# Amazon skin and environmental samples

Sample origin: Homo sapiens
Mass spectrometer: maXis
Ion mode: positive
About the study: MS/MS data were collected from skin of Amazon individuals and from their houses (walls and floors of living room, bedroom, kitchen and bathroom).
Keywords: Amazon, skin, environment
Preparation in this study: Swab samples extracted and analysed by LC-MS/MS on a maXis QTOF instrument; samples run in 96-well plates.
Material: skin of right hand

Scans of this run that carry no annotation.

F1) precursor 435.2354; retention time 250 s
107.110:10 155.105:16 165.091:13 173.106:9 180.103:13 183.067:14 185.129:9 197.094:9 207.096:9 209.122:9 211.099:10 221.081:14 225.108:12 233.150:14 251.161:14 315.220:9 335.195:10 349.239:11 377.234:11 415.168:11 415.274:11 416.214:10 417.255:12 419.261:10 433.184:12 433.221:26 433.255:37 435.234:100

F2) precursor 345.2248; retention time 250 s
93.069:46 113.097:44 127.081:61 133.059:45 133.107:56 135.118:52 169.086:59 169.109:48 181.129:45 183.102:52 188.133:46 193.137:48 209.158:51 223.131:62 243.146:58 249.182:84 250.189:67 257.123:46 275.203:61 293.214:64 309.211:91 311.220:58 327.181:56 327.221:89 328.212:100 328.269:45 343.209:64 345.227:53

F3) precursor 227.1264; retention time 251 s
95.090:23 97.990:22 99.080:35 100.083:23 105.070:24 111.080:28 113.060:20 119.089:22 123.084:25 125.096:20 127.114:22 133.108:24 134.102:20 140.115:22 149.131:22 151.111:41 153.132:23 163.142:23 165.097:26 167.106:20 184.079:22 192.210:22 193.124:24 197.113:30 200.108:20 208.103:28 209.151:35 227.125:100

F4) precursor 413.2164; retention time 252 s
83.049:29 95.050:29 105.072:25 109.069:51 111.080:34 125.097:42 137.096:23 147.116:32 149.096:27 151.112:40 181.121:45 183.105:27 207.135:25 211.137:23 245.137:26 250.152:23 251.127:24 282.111:24 303.197:42 334.166:24 359.222:31 359.263:24 379.250:54 397.222:25 411.168:29 411.204:31 411.238:43 413.215:100

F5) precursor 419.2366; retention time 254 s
88.077:25 97.101:35 98.973:23 99.046:24 107.054:23 124.079:24 139.082:28 141.088:29 151.078:22 162.129:26 183.095:24 202.106:24 205.080:34 213.110:38 214.108:23 225.111:25 227.127:38 231.118:51 245.138:63 251.166:28 291.207:27 305.137:31 316.161:22 322.163:23 383.213:24 402.230:48 417.221:63 419.242:100

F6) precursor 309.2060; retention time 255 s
97.066:15 97.101:29 98.057:17 99.043:25 109.067:17 121.066:31 123.039:15 131.088:22 158.074:16 163.115:20 163.138:17 168.037:19 170.141:16 181.122:16 193.125:35 195.102:26 207.136:29 209.153:26 217.123:16 246.103:18 269.128:16 273.183:21 274.184:15 291.193:53 292.196:21 294.843:18 307.187:24 309.202:100

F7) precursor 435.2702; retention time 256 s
163.077:6 165.089:9 167.070:9 170.048:5 184.065:5 187.150:6 189.113:6 196.168:5 197.016:5 201.167:6 243.105:6 245.140:5 247.127:6 251.126:11 265.141:7 276.156:6 327.700:5 335.188:7 372.212:6 399.234:7 401.211:6 410.200:6 415.238:9 417.256:8 420.328:5 433.209:14 433.257:15 435.270:100

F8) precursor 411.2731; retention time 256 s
99.045:34 123.080:46 125.095:45 127.075:49 143.107:62 145.103:40 165.099:49 177.136:34 183.138:36 184.075:35 184.138:35 189.131:34 191.106:46 211.095:35 211.129:58 223.132:57 235.166:39 251.141:48 283.151:35 291.155:44 334.162:34 335.224:35 373.233:35 375.252:58 391.207:37 393.258:61 409.223:54 409.258:100

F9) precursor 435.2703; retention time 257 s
139.070:5 145.052:4 167.147:8 180.098:5 194.074:4 213.108:6 214.117:4 216.123:6 227.134:5 231.123:5 249.147:8 259.158:4 263.187:5 269.119:4 277.168:4 285.186:4 303.124:4 312.854:4 319.149:9 321.167:4 343.700:4 361.203:4 377.235:7 401.214:8 401.250:5 433.218:14 433.259:17 435.270:100

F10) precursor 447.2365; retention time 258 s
107.086:25 125.096:21 141.091:23 159.081:28 161.098:19 167.105:32 171.081:29 173.059:44 177.093:25 179.107:23 181.100:21 227.133:23 242.096:21 295.164:20 307.167:44 309.175:27 320.140:20 349.178:70 375.188:20 393.267:34 411.274:45 412.281:19 427.208:23 427.240:27 429.189:24 445.247:46 445.299:21 447.235:100

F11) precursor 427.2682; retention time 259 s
99.046:24 107.084:32 109.066:40 117.094:64 125.059:36 125.097:29 133.100:53 143.110:40 167.067:33 175.134:53 183.100:36 191.110:26 196.149:27 215.177:25 244.092:26 256.138:25 265.148:27 267.113:26 273.058:27 295.188:27 375.257:33 377.266:34 395.235:29 395.276:28 425.209:33 425.303:29 425.308:26 427.270:100

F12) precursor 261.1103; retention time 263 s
109.109:13 123.046:11 124.992:11 147.080:13 149.095:11 153.034:10 154.058:13 156.146:13 161.095:14 169.051:12 181.030:15 181.161:10 184.073:11 186.069:12 190.129:11 195.039:10 197.043:10 215.069:11 216.067:16 225.152:10 233.105:13 241.095:10 241.116:13 242.121:12 245.162:11 249.116:10 257.059:12 261.109:100

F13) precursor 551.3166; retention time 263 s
97.064:12 125.093:18 127.072:12 167.109:20 173.097:20 181.086:14 184.070:16 207.140:16 209.138:12 217.123:16 260.170:12 265.145:24 266.147:12 309.167:28 323.237:12 335.186:21 337.196:14 349.195:15 351.209:12 434.180:13 435.238:13 491.303:16 517.275:16 531.294:13 534.318:19 549.299:80 549.353:13 551.317:100

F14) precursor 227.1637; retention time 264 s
85.065:34 95.051:23 99.083:38 109.101:55 117.088:25 123.082:62 123.116:24 128.118:23 130.086:25 134.105:33 145.098:25 150.141:23 151.114:39 153.090:47 163.118:27 167.142:59 177.082:28 183.117:27 184.106:24 185.097:25 185.162:24 191.144:42 194.107:50 203.109:54 206.120:23 209.120:54 209.152:63 227.167:100

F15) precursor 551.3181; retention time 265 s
143.109:17 149.098:14 151.081:12 155.103:18 169.103:10 203.119:12 215.148:10 219.158:11 249.154:11 291.158:11 297.160:12 309.172:19 334.181:12 335.182:23 361.157:12 362.277:10 404.219:12 417.214:11 419.241:15 435.233:21 455.207:13 463.442:12 475.271:11 491.255:16 533.272:16 535.322:18 549.300:51 551.317:100

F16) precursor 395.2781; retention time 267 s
107.088:50 119.085:45 125.097:82 127.110:46 143.108:47 155.106:51 156.110:37 161.128:38 163.077:51 163.109:49 167.108:33 173.138:44 189.162:34 199.142:33 207.141:42 209.107:33 211.141:62 221.155:59 235.133:40 245.117:63 260.128:35 279.197:58 327.087:37 377.234:57 378.277:83 393.186:47 393.223:100 395.275:58

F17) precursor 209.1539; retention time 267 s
81.069:37 91.057:36 95.049:33 116.003:35 123.085:54 123.114:38 127.114:45 133.102:37 135.113:38 149.093:33 149.137:95 150.099:43 153.091:53 158.980:37 163.113:35 166.097:39 173.068:42 176.105:43 180.132:44 183.176:37 187.134:40 191.057:37 191.142:41 192.080:47 193.156:33 195.087:35 199.064:44 209.155:100

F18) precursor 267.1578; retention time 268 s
93.077:7 99.115:8 111.078:7 123.086:8 139.078:8 139.109:10 147.080:7 147.116:7 149.099:11 149.134:7 151.039:7 161.138:7 162.023:8 167.183:8 168.076:7 172.098:7 175.138:7 181.092:7 183.098:8 211.004:7 221.132:7 231.095:8 238.085:8 249.109:7 249.146:15 249.181:9 251.206:7 267.156:100

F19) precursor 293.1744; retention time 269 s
81.073:29 100.992:26 109.069:26 111.042:26 111.084:27 121.102:33 125.059:25 135.080:25 146.103:26 149.100:27 156.108:27 161.053:24 164.145:27 167.998:25 177.082:25 177.135:25 181.118:26 183.101:33 189.067:29 206.100:24 211.105:27 217.156:24 218.147:31 233.205:29 252.200:29 273.188:31 274.112:25 293.171:100

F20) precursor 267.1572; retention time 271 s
84.080:8 95.092:7 97.103:9 109.065:8 116.032:9 123.079:7 125.097:8 135.122:8 139.048:7 139.074:8 149.029:8 155.109:9 165.090:9 167.109:12 177.069:9 183.039:10 186.114:9 191.105:12 203.174:7 209.118:7 211.119:8 212.082:8 226.042:9 233.124:7 238.070:8 249.152:10 260.138:9 267.157:100

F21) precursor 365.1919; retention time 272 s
101.026:33 108.085:35 130.086:32 135.080:31 137.063:33 139.081:40 149.097:64 177.090:39 183.098:39 197.130:33 203.103:32 217.129:37 221.118:31 225.143:31 227.056:48 231.055:31 246.106:32 249.150:37 251.126:32 262.152:32 290.111:37 345.201:32 345.235:31 347.132:32 363.171:45 363.211:54 363.314:38 365.190:100

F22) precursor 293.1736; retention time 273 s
95.086:29 107.071:31 111.046:33 121.122:44 123.040:35 131.069:33 133.103:36 134.974:30 137.133:29 139.084:30 145.105:34 172.938:32 181.140:32 187.093:32 193.115:32 193.170:40 194.122:33 195.123:34 199.153:34 211.125:30 212.137:29 216.136:40 229.173:30 229.197:46 233.200:31 249.149:37 249.966:34 293.172:100

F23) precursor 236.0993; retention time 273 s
77.037:20 82.031:22 93.070:24 97.064:20 108.085:21 111.084:29 126.101:23 148.111:20 151.151:23 159.118:20 169.100:25 174.129:30 177.086:21 179.141:24 181.054:25 183.034:21 189.048:23 191.073:27 198.089:26 202.096:22 207.115:30 209.045:28 218.191:21 219.105:28 223.114:23 227.059:56 227.112:33 236.098:100

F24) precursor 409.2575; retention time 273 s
83.051:28 91.038:20 106.024:20 109.064:24 111.082:27 121.065:23 123.083:33 124.113:22 139.074:22 143.104:26 149.098:35 159.116:31 161.101:21 166.092:35 199.111:24 201.130:21 233.108:20 287.166:32 307.193:22 330.679:22 333.187:28 356.263:21 375.255:24 377.238:29 391.214:23 407.207:58 407.237:51 409.255:100

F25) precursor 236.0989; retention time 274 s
88.986:30 93.071:18 95.094:24 99.083:29 107.088:22 109.107:18 114.090:18 125.097:19 132.002:20 137.061:17 151.075:21 160.053:25 165.081:24 166.061:17 170.048:19 173.008:21 177.096:18 186.072:22 191.180:17 192.150:33 199.108:19 209.048:22 217.162:19 227.009:17 227.060:21 228.106:23 231.052:21 236.098:100

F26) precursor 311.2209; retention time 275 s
96.089:37 101.062:43 119.086:33 125.097:45 127.075:48 133.105:34 140.103:35 149.098:53 151.110:36 165.143:34 169.098:34 172.120:60 175.096:36 179.051:33 183.099:51 188.169:37 209.140:42 232.187:35 275.199:58 277.153:35 277.176:35 283.127:48 291.191:37 292.126:34 293.208:100 294.175:39 309.128:39 311.217:84

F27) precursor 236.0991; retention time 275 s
83.048:22 97.105:31 107.085:24 109.107:24 121.104:25 129.038:21 135.089:27 136.050:22 143.110:19 147.085:23 153.022:20 161.076:21 161.094:19 165.025:19 165.094:20 171.095:20 177.088:25 177.122:20 180.044:24 193.106:19 206.069:20 209.048:25 213.019:22 219.175:19 223.093:27 227.053:21 228.118:19 236.100:100

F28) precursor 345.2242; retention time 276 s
83.060:16 95.090:16 99.080:17 135.083:16 141.091:16 143.124:14 147.117:13 153.098:12 155.107:13 158.082:13 161.133:12 165.181:13 181.014:12 184.087:13 226.135:19 227.054:15 235.061:13 236.102:13 253.173:14 266.182:15 285.111:12 285.171:12 287.199:13 293.216:23 311.226:14 316.660:16 330.246:15 345.223:100

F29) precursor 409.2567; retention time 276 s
95.090:23 107.084:20 109.065:20 111.083:23 121.069:21 125.097:31 133.107:36 171.107:34 183.144:20 205.123:21 223.129:28 233.157:28 249.144:31 251.127:40 251.157:28 275.198:30 280.161:26 329.249:20 335.148:24 375.251:45 377.099:23 391.196:21 391.249:22 393.226:22 407.215:38 407.236:40 407.708:21 409.260:100

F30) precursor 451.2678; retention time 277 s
97.068:14 98.109:15 121.063:16 125.096:18 159.118:17 165.130:15 171.102:49 181.122:15 184.073:15 189.113:29 195.101:15 225.109:18 227.127:50 228.132:14 245.139:29 263.155:18 293.130:15 351.216:19 391.212:14 397.223:22 398.231:16 403.143:15 415.232:75 416.237:42 431.226:13 433.251:36 449.252:66 451.267:100
